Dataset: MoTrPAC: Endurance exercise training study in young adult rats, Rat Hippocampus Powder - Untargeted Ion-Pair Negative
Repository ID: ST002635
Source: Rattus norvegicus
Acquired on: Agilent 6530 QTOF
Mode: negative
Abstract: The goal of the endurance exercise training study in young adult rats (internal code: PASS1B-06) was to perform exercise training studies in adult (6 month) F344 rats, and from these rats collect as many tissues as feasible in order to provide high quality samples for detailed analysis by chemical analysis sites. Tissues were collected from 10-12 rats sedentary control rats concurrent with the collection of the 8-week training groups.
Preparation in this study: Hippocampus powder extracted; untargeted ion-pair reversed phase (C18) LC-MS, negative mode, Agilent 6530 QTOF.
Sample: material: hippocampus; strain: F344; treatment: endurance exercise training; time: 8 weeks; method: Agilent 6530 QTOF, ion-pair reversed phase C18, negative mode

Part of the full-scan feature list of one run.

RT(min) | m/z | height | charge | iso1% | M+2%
1.13 | 1196.423 | 2.4e3 | 2 | 186 | -
1.13 | 701.055 | 2.3e3 | - | - | -
1.13 | 1093.911 | 2.2e3 | 1 | 81 | -
1.13 | 1149.944 | 1.8e3 | - | - | -
1.13 | 897.011 | 1.8e3 | - | - | -
1.23 | 361.137 | 3.3e3 | - | - | -
1.23 | 549.163 | 2.2e3 | - | - | -
1.24 | 792.243 | 3.7e3 | - | - | -
1.24 | 410.127 | 3.7e3 | - | - | -
1.24 | 286.978 | 3.3e3 | - | - | -
1.24 | 528.106 | 2.1e3 | - | - | -
1.24 | 278.982 | 2.1e3 | - | - | -
1.24 | 794.108 | 2.1e3 | - | - | -
1.24 | 903.148 | 1.8e3 | - | - | -
1.26 | 507.140 | 4.1e3 | - | - | -
1.26 | 660.156 | 3.2e3 | - | - | -
1.26 | 459.140 | 2.4e3 | - | - | -
1.26 | 125.011 | 2.4e3 | - | - | -
1.26 | 537.008 | 2.2e3 | - | - | -
1.26 | 848.190 | 2.0e3 | - | - | -
1.26 | 591.090 | 1.9e3 | - | - | -
1.26 | 723.180 | 1.5e3 | - | - | -
1.26 | 535.143 | 1.2e3 | - | - | -
1.28 | 364.092 | 2.3e3 | - | - | -
1.28 | 965.998 | 2.0e3 | - | - | -
1.28 | 993.305 | 1.1e3 | - | - | -
1.29 | 726.217 | 4.0e3 | - | - | -
1.29 | 601.202 | 3.6e3 | - | - | -
1.29 | 851.231 | 2.7e3 | - | - | -
1.29 | 982.303 | 2.1e3 | - | - | -
1.29 | 470.133 | 1.9e3 | - | - | -
1.29 | 664.305 | 1.4e3 | - | - | -
1.29 | 858.301 | 1.2e3 | - | - | -
1.29 | 831.256 | 1.1e3 | - | - | -
1.31 | 126.005 | 3.9e3 | - | - | -
1.31 | 466.123 | 2.7e3 | - | - | -
1.31 | 513.163 | 2.6e3 | - | - | -
1.31 | 738.327 | 1.2e3 | - | - | -
1.31 | 669.201 | 9.7e2 | - | - | -
1.33 | 1073.394 | 3.3e3 | 1 | 48 | 34
1.33 | 407.200 | 2.1e3 | - | - | -
1.33 | 863.341 | 1.4e3 | - | - | -
1.33 | 800.410 | 1.4e3 | - | - | -
1.33 | 1057.419 | 1.4e3 | - | - | -
1.33 | 476.188 | 1.3e3 | - | - | -
1.33 | 686.237 | 1.3e3 | - | - | -
1.33 | 869.394 | 1.2e3 | - | - | -
1.33 | 538.270 | 1.1e3 | - | - | -
1.33 | 487.176 | 1.1e3 | - | - | -
1.33 | 1188.581 | 1.0e3 | - | - | -
1.34 | 1079.449 | 2.6e3 | 1 | 49 | -
1.34 | 669.339 | 1.7e3 | 1 | 55 | -
1.34 | 664.213 | 1.4e3 | - | - | -
1.34 | 283.114 | 1.3e3 | - | - | -
1.34 | 628.179 | 1.2e3 | - | - | -
1.34 | 472.177 | 1.1e3 | - | - | -
1.36 | 589.262 | 4.2e3 | - | - | -
1.36 | 464.247 | 3.2e3 | - | - | -
1.36 | 796.284 | 2.7e3 | - | - | -
1.36 | 277.060 | 1.9e3 | - | - | -
1.36 | 458.192 | 1.8e3 | - | - | -
1.36 | 634.232 | 1.6e3 | - | - | -
1.36 | 720.332 | 1.3e3 | - | - | -
1.36 | 670.264 | 1.2e3 | - | - | -
1.36 | 539.196 | 1.0e3 | - | - | -
1.36 | 790.232 | 9.9e2 | - | - | -
1.36 | 116.928 | 9.3e2 | - | - | -
1.39 | 196.029 | 1.1e3 | - | - | -
1.39 | 397.115 | 9.6e2 | - | - | -
1.41 | 313.128 | 4.0e3 | - | - | -
1.41 | 847.355 | 3.8e3 | - | - | -
1.41 | 768.281 | 3.8e3 | - | - | -
1.41 | 899.351 | 3.4e3 | 1 | 34 | -
1.41 | 265.027 | 3.2e3 | - | - | -
1.41 | 448.093 | 3.0e3 | - | - | -
1.41 | 543.170 | 2.7e3 | - | - | -
1.41 | 1051.948 | 1.7e3 | - | - | -
1.41 | 271.083 | 1.2e3 | - | - | -
1.43 | 78.960 | 4.0e3 | - | - | -
1.43 | 867.255 | 3.9e3 | - | - | -
1.43 | 637.212 | 3.9e3 | 1 | 24 | -
1.43 | 553.120 | 3.2e3 | - | - | -
1.43 | 909.302 | 2.9e3 | - | - | -
1.43 | 748.218 | 2.7e3 | - | - | -
1.43 | 422.051 | 2.5e3 | - | - | -
1.43 | 889.237 | 2.4e3 | - | - | -
1.43 | 684.188 | 2.2e3 | - | - | -
1.43 | 1050.319 | 2.0e3 | 1 | 46 | -
1.43 | 617.148 | 1.9e3 | - | - | -
1.43 | 506.145 | 1.9e3 | - | - | -
1.43 | 879.284 | 1.4e3 | - | - | -
1.43 | 905.207 | 1.1e3 | - | - | -
1.43 | 412.100 | 1.1e3 | - | - | -
1.44 | 919.252 | 3.6e3 | 1 | 26 | -
1.44 | 758.167 | 3.1e3 | - | - | -
1.44 | 694.138 | 3.0e3 | - | - | -
1.44 | 1060.269 | 3.0e3 | 1 | 39 | -
1.44 | 982.994 | 2.6e3 | 1 | 32 | -
1.44 | 835.157 | 2.6e3 | 1 | 24 | -
1.44 | 857.140 | 2.4e3 | - | - | -
1.44 | 774.139 | 1.7e3 | - | - | -
1.44 | 1056.172 | 1.7e3 | - | - | -
1.44 | 847.187 | 1.7e3 | - | - | -
1.44 | 1030.256 | 1.5e3 | - | - | -
1.44 | 1102.315 | 1.5e3 | - | - | -
1.44 | 716.119 | 1.5e3 | - | - | -
1.44 | 1046.229 | 1.4e3 | - | - | -
1.44 | 1191.336 | 1.4e3 | - | - | -
1.44 | 873.108 | 1.3e3 | - | - | -
1.44 | 1082.253 | 1.3e3 | 1 | 47 | -
1.44 | 1171.275 | 1.3e3 | - | - | -
1.44 | 976.176 | 1.1e3 | - | - | -
1.44 | 988.209 | 1.0e3 | - | - | -
1.44 | 1098.224 | 1.0e3 | - | - | -
1.44 | 1052.231 | 9.3e2 | - | - | -
1.44 | 476.130 | 9.2e2 | - | - | -
1.46 | 1018.223 | 3.4e3 | 1 | 28 | -
1.46 | 1040.203 | 3.3e3 | 1 | 23 | -
1.46 | 899.186 | 2.7e3 | 1 | 28 | -
1.46 | 1181.223 | 2.2e3 | 1 | 35 | -
1.46 | 941.232 | 2.1e3 | - | - | -
1.46 | 915.158 | 1.6e3 | - | - | -
1.46 | 1078.157 | 1.4e3 | - | - | -
1.46 | 1197.189 | 1.4e3 | - | - | -
1.46 | 937.138 | 1.3e3 | - | - | -
1.46 | 1139.179 | 1.3e3 | - | - | -
1.46 | 633.123 | 1.2e3 | - | - | -
1.46 | 961.296 | 1.2e3 | - | - | -
1.46 | 957.201 | 1.1e3 | - | - | -
1.48 | 998.156 | 1.5e3 | 1 | 43 | -
1.48 | 669.145 | 1.3e3 | - | - | -
1.48 | 921.167 | 1.3e3 | - | - | -
1.48 | 826.135 | 1.2e3 | - | - | -
1.48 | 1062.187 | 1.0e3 | - | - | -
1.48 | 1155.147 | 9.9e2 | - | - | -
1.48 | 1104.237 | 9.5e2 | - | - | -
1.48 | 1124.295 | 9.5e2 | - | - | -
1.49 | 1112.264 | 1.7e3 | 1 | 40 | -
1.49 | 242.080 | 1.4e3 | - | - | -
1.49 | 993.232 | 1.3e3 | - | - | -
1.49 | 989.133 | 1.3e3 | - | - | -
1.49 | 769.120 | 1.2e3 | - | - | -
1.49 | 953.107 | 1.1e3 | - | - | -
1.49 | 648.168 | 1.0e3 | - | - | -
1.49 | 926.108 | 9.7e2 | - | - | -
1.51 | 643.070 | 2.5e3 | - | - | -
1.51 | 967.154 | 2.1e3 | 1 | 26 | -
1.51 | 314.029 | 2.1e3 | - | - | -
1.51 | 971.247 | 1.9e3 | 1 | 47 | -
1.51 | 1134.248 | 1.4e3 | - | - | -
1.51 | 116.072 | 1.2e3 | - | - | -
1.51 | 830.229 | 1.2e3 | - | - | -
1.51 | 973.164 | 1.2e3 | - | - | -
1.51 | 1084.094 | 1.1e3 | - | - | -
1.51 | 665.050 | 1.1e3 | - | - | -
1.51 | 985.124 | 9.6e2 | - | - | -
1.53 | 1070.220 | 4.1e3 | 1 | 36 | 19
1.53 | 1169.192 | 3.4e3 | 1 | 26 | -
1.53 | 784.088 | 3.2e3 | 1 | 24 | -
1.53 | 1092.201 | 3.0e3 | 1 | 33 | -
1.53 | 947.087 | 2.3e3 | - | - | -
1.53 | 1108.172 | 2.2e3 | - | - | -
1.53 | 931.118 | 2.0e3 | - | - | -
1.53 | 790.099 | 1.7e3 | - | - | -
1.53 | 1152.133 | 1.0e3 | - | - | -
1.53 | 649.079 | 1.0e3 | - | - | -
1.53 | 1126.140 | 9.7e2 | - | - | -
1.54 | 951.183 | 3.2e3 | 1 | 24 | -
1.54 | 1024.077 | 2.1e3 | - | - | -
1.54 | 1106.076 | 1.9e3 | - | - | -
1.54 | 486.080 | 1.9e3 | - | - | -
1.54 | 810.163 | 1.9e3 | - | - | -
1.54 | 174.042 | 1.5e3 | - | - | -
1.54 | 1104.077 | 1.3e3 | - | - | -
1.54 | 1114.184 | 1.2e3 | 1 | 41 | -
1.54 | 1094.116 | 1.1e3 | - | - | -
1.54 | 1047.060 | 9.9e2 | - | - | -
1.54 | 848.116 | 9.3e2 | - | - | -
1.56 | 704.088 | 4.1e3 | 1 | 23 | -
1.56 | 925.106 | 3.3e3 | - | - | -
1.56 | 1066.125 | 3.0e3 | 1 | 28 | 22
1.56 | 1127.143 | 2.4e3 | 1 | 36 | 21
1.56 | 1130.154 | 1.9e3 | - | - | -
1.56 | 563.069 | 1.6e3 | - | - | -
1.56 | 806.070 | 1.5e3 | - | - | -
1.56 | 318.987 | 1.4e3 | - | - | -
1.56 | 1061.016 | 1.2e3 | - | - | -
1.56 | 943.073 | 1.2e3 | - | - | -
1.56 | 966.000 | 1.1e3 | - | - | -
1.56 | 965.059 | 1.1e3 | - | - | -
1.56 | 1009.106 | 1.1e3 | - | - | -
1.56 | 562.068 | 9.9e2 | - | - | -
1.56 | 985.035 | 9.8e2 | - | - | -
1.56 | 1148.121 | 9.5e2 | - | - | -
1.58 | 1191.173 | 3.8e3 | 1 | 33 | 20
1.58 | 746.135 | 2.6e3 | 1 | 27 | -
1.58 | 905.040 | 2.2e3 | 1 | 32 | -
1.58 | 1165.094 | 2.1e3 | 1 | 52 | 28
1.58 | 1030.089 | 1.9e3 | - | - | -
1.58 | 1072.137 | 1.8e3 | - | - | -
1.58 | 779.993 | 1.3e3 | - | - | -
1.58 | 963.056 | 1.2e3 | - | - | -
1.58 | 1052.072 | 1.0e3 | - | - | -
1.58 | 1144.023 | 9.2e2 | - | - | -
1.59 | 1149.126 | 3.2e3 | 1 | 37 | -
1.59 | 726.070 | 3.1e3 | - | - | -
1.59 | 1088.106 | 2.7e3 | - | - | -
1.59 | 742.040 | 2.6e3 | - | - | -
1.59 | 883.059 | 2.6e3 | - | - | -
1.59 | 986.126 | 2.5e3 | 1 | 39 | -
1.59 | 460.005 | 2.5e3 | - | - | -
1.59 | 748.052 | 2.3e3 | - | - | -
1.59 | 1046.060 | 2.2e3 | - | - | -
1.59 | 889.071 | 2.0e3 | 1 | 32 | -
1.59 | 1110.085 | 1.4e3 | - | - | -
1.59 | 923.013 | 1.1e3 | - | - | -
1.61 | 764.023 | 2.4e3 | - | - | -
1.61 | 239.938 | 2.3e3 | - | - | -
1.61 | 607.034 | 2.2e3 | - | - | -
1.61 | 1084.009 | 1.3e3 | - | - | -
1.61 | 502.051 | 1.2e3 | - | - | -
1.61 | 1193.092 | 1.1e3 | - | - | -
1.61 | 760.008 | 9.7e2 | - | - | -
1.63 | 867.089 | 4.2e3 | 1 | 21 | -
1.63 | 1008.106 | 3.4e3 | - | - | -
1.63 | 601.021 | 3.2e3 | - | - | -
1.63 | 303.013 | 3.2e3 | - | - | -
1.63 | 585.051 | 2.9e3 | - | - | -
1.63 | 1187.079 | 2.2e3 | - | - | -
1.63 | 1171.108 | 1.9e3 | - | - | -
1.63 | 927.021 | 1.6e3 | - | - | -
1.63 | 1086.010 | 1.1e3 | - | - | -
1.63 | 477.969 | 9.5e2 | - | - | -
1.64 | 623.004 | 2.0e3 | - | - | -
1.64 | 1062.025 | 1.4e3 | - | - | -
1.64 | 786.005 | 1.3e3 | - | - | -
1.64 | 942.994 | 1.2e3 | - | - | -
1.64 | 921.011 | 1.0e3 | - | - | -
1.64 | 1128.055 | 1.0e3 | - | - | -
1.66 | 383.098 | 1.8e3 | - | - | -
1.66 | 466.015 | 1.8e3 | - | - | -
1.66 | 481.987 | 1.3e3 | - | - | -
1.66 | 1090.020 | 1.2e3 | - | - | -
1.66 | 969.069 | 1.1e3 | 1 | 63 | -
1.66 | 1126.056 | 1.1e3 | - | - | -
1.67 | 1068.040 | 1.6e3 | - | - | -
1.67 | 1105.995 | 1.5e3 | - | - | -
1.67 | 949.003 | 1.0e3 | - | - | -
1.67 | 1148.040 | 1.0e3 | - | - | -
1.67 | 629.014 | 9.8e2 | - | - | -
1.67 | 1132.072 | 9.5e2 | - | - | -
1.67 | 807.985 | 9.5e2 | - | - | -
1.67 | 770.035 | 9.4e2 | - | - | -
1.69 | 644.985 | 1.1e3 | - | - | -
1.71 | 243.062 | 2.1e3 | - | - | -
1.71 | 401.985 | 1.1e3 | - | - | -
1.71 | 828.050 | 9.7e2 | - | - | -
1.76 | 194.906 | 1.5e3 | - | - | -
1.76 | 644.990 | 9.7e2 | - | - | -
1.76 | 409.011 | 9.5e2 | - | - | -
1.77 | 111.021 | 2.1e3 | - | - | -
1.77 | 117.929 | 1.7e3 | - | - | -
1.77 | 490.011 | 9.5e2 | - | - | -
1.79 | 148.044 | 2.7e3 | - | - | -
1.79 | 230.047 | 2.1e3 | - | - | -
1.79 | 375.134 | 1.1e3 | - | - | -
1.79 | 491.016 | 1.1e3 | - | - | -
1.79 | 476.059 | 1.1e3 | - | - | -
1.79 | 483.990 | 1.0e3 | - | - | -
1.79 | 580.044 | 9.8e2 | - | - | -
1.81 | 319.077 | 2.2e3 | - | - | -
1.81 | 488.012 | 1.1e3 | - | - | -
1.81 | 559.068 | 1.1e3 | - | - | -
1.81 | 940.004 | 9.7e2 | - | - | -
1.82 | 124.008 | 2.8e3 | - | - | -
1.82 | 1038.934 | 2.2e3 | - | - | -
1.82 | 61.990 | 1.7e3 | - | - | -
1.82 | 477.067 | 1.1e3 | - | - | -
1.82 | 563.993 | 9.6e2 | - | - | -
1.82 | 222.081 | 9.6e2 | - | - | -
1.82 | 568.015 | 9.5e2 | - | - | -
1.82 | 552.041 | 9.4e2 | - | - | -
1.84 | 130.945 | 2.0e3 | - | - | -
1.84 | 605.983 | 1.1e3 | - | - | -
1.84 | 470.041 | 1.1e3 | - | - | -
1.86 | 59.015 | 1.4e3 | - | - | -
1.86 | 216.854 | 1.2e3 | - | - | -
1.86 | 388.036 | 1.1e3 | - | - | -
1.86 | 1033.989 | 1.1e3 | - | - | -
1.87 | 141.017 | 2.7e3 | - | - | -
1.87 | 143.992 | 1.1e3 | - | - | -
1.87 | 616.929 | 1.0e3 | - | - | -
1.87 | 538.996 | 1.0e3 | - | - | -
1.87 | 574.943 | 9.2e2 | - | - | -
1.89 | 556.972 | 1.7e3 | - | - | -
1.89 | 480.985 | 1.6e3 | - | - | -
1.89 | 474.970 | 1.4e3 | - | - | -
1.89 | 580.981 | 9.5e2 | - | - | -
1.92 | 714.955 | 1.4e3 | - | - | -
1.92 | 656.962 | 1.1e3 | - | - | -
1.94 | 463.013 | 1.7e3 | - | - | -
1.96 | 545.015 | 1.3e3 | - | - | -
1.97 | 636.987 | 1.0e3 | - | - | -
1.97 | 611.144 | 1.0e3 | - | - | -
1.99 | 293.052 | 2.5e3 | - | - | -
1.99 | 725.004 | 1.1e3 | - | - | -
1.99 | 479.004 | 1.1e3 | - | - | -
1.99 | 375.054 | 9.9e2 | - | - | -
2.01 | 473.022 | 1.5e3 | - | - | -
2.01 | 621.005 | 1.2e3 | - | - | -
2.01 | 798.936 | 1.1e3 | - | - | -
2.01 | 374.991 | 1.0e3 | - | - | -
2.02 | 490.964 | 1.5e3 | - | - | -
2.02 | 492.961 | 1.3e3 | - | - | -
2.02 | 321.019 | 1.2e3 | - | - | -
2.02 | 414.978 | 1.2e3 | - | - | -
2.02 | 490.992 | 1.1e3 | - | - | -
2.02 | 566.994 | 1.1e3 | - | - | -
2.02 | 416.975 | 1.0e3 | - | - | -
2.04 | 234.958 | 2.4e3 | - | - | -
2.04 | 533.042 | 2.1e3 | - | - | -
2.04 | 451.042 | 1.9e3 | - | - | -
2.04 | 572.971 | 1.5e3 | - | - | -
2.04 | 590.941 | 1.0e3 | - | - | -
2.06 | 397.008 | 2.9e3 | - | - | -
2.06 | 609.059 | 1.3e3 | - | - | -
2.06 | 220.009 | 1.2e3 | - | - | -
2.06 | 562.988 | 1.1e3 | - | - | -
2.06 | 381.011 | 1.1e3 | - | - | -
2.06 | 539.022 | 1.1e3 | - | - | -
2.06 | 558.966 | 1.1e3 | - | - | -
2.07 | 638.974 | 1.4e3 | - | - | -
2.07 | 496.981 | 1.3e3 | - | - | -
2.07 | 556.978 | 1.2e3 | - | - | -
2.07 | 580.987 | 1.0e3 | - | - | -
2.07 | 1079.936 | 9.8e2 | - | - | -
2.07 | 720.973 | 9.6e2 | - | - | -
2.12 | 442.040 | 1.4e3 | - | - | -
2.16 | 146.966 | 9.5e2 | - | - | -
2.17 | 180.067 | 3.2e3 | - | - | -
2.17 | 491.130 | 1.8e3 | - | - | -
2.17 | 236.004 | 1.4e3 | - | - | -
2.17 | 333.142 | 1.2e3 | - | - | -
2.19 | 562.206 | 1.9e3 | - | - | -
2.19 | 568.225 | 1.5e3 | - | - | -
2.19 | 580.165 | 1.4e3 | - | - | -
2.19 | 480.202 | 1.3e3 | - | - | -
2.19 | 486.223 | 1.2e3 | - | - | -
2.19 | 415.148 | 1.2e3 | - | - | -
2.19 | 644.210 | 9.8e2 | - | - | -
2.19 | 629.148 | 9.4e2 | - | - | -
2.21 | 530.186 | 1.8e3 | - | - | -
2.21 | 409.131 | 1.8e3 | - | - | -
2.21 | 612.188 | 1.2e3 | - | - | -
2.22 | 325.042 | 2.9e3 | - | - | -
2.22 | 250.952 | 1.7e3 | - | - | -
2.22 | 523.161 | 1.5e3 | - | - | -
2.22 | 628.047 | 1.3e3 | - | - | -
2.22 | 304.103 | 1.0e3 | - | - | -
2.24 | 533.163 | 1.0e3 | - | - | -
2.24 | 634.060 | 9.3e2 | - | - | -
2.26 | 130.945 | 2.1e3 | - | - | -
2.27 | 141.017 | 1.9e3 | - | - | -
2.27 | 217.003 | 1.6e3 | - | - | -
2.27 | 458.101 | 1.4e3 | - | - | -
2.29 | 628.040 | 1.6e3 | - | - | -
2.29 | 710.050 | 1.3e3 | - | - | -
2.29 | 705.134 | 1.1e3 | - | - | -
2.31 | 534.083 | 2.2e3 | - | - | -
2.31 | 616.087 | 1.4e3 | - | - | -
2.31 | 117.929 | 1.3e3 | - | - | -
2.32 | 424.136 | 2.4e3 | - | - | -
2.32 | 395.095 | 1.6e3 | - | - | -
2.32 | 699.113 | 1.5e3 | - | - | -
2.32 | 611.179 | 1.5e3 | - | - | -
2.32 | 687.161 | 1.1e3 | - | - | -
2.32 | 417.074 | 1.1e3 | - | - | -
2.34 | 441.153 | 3.1e3 | - | - | -
2.34 | 676.233 | 1.8e3 | - | - | -
2.34 | 694.206 | 1.2e3 | - | - | -
2.34 | 569.092 | 1.1e3 | - | - | -
2.34 | 700.233 | 1.1e3 | - | - | -
2.36 | 430.224 | 4.0e3 | - | - | -
2.36 | 643.174 | 3.5e3 | 1 | 30 | -
2.36 | 472.125 | 3.3e3 | - | - | -
2.36 | 518.246 | 3.3e3 | - | - | -
2.36 | 359.150 | 3.1e3 | - | - | -
2.36 | 365.170 | 2.7e3 | - | - | -
2.36 | 530.198 | 2.2e3 | - | - | -
2.36 | 594.230 | 2.0e3 | 1 | 50 | -
2.36 | 671.323 | 1.9e3 | - | - | -
2.36 | 665.303 | 1.9e3 | - | - | -
2.36 | 600.251 | 1.9e3 | - | - | -
2.36 | 612.202 | 1.8e3 | - | - | -
2.36 | 541.128 | 1.6e3 | - | - | -
2.36 | 683.274 | 1.4e3 | - | - | -
2.36 | 784.298 | 1.3e3 | - | - | -
2.36 | 543.124 | 1.2e3 | - | - | -
2.36 | 601.270 | 1.2e3 | - | - | -
2.36 | 536.219 | 1.1e3 | - | - | -
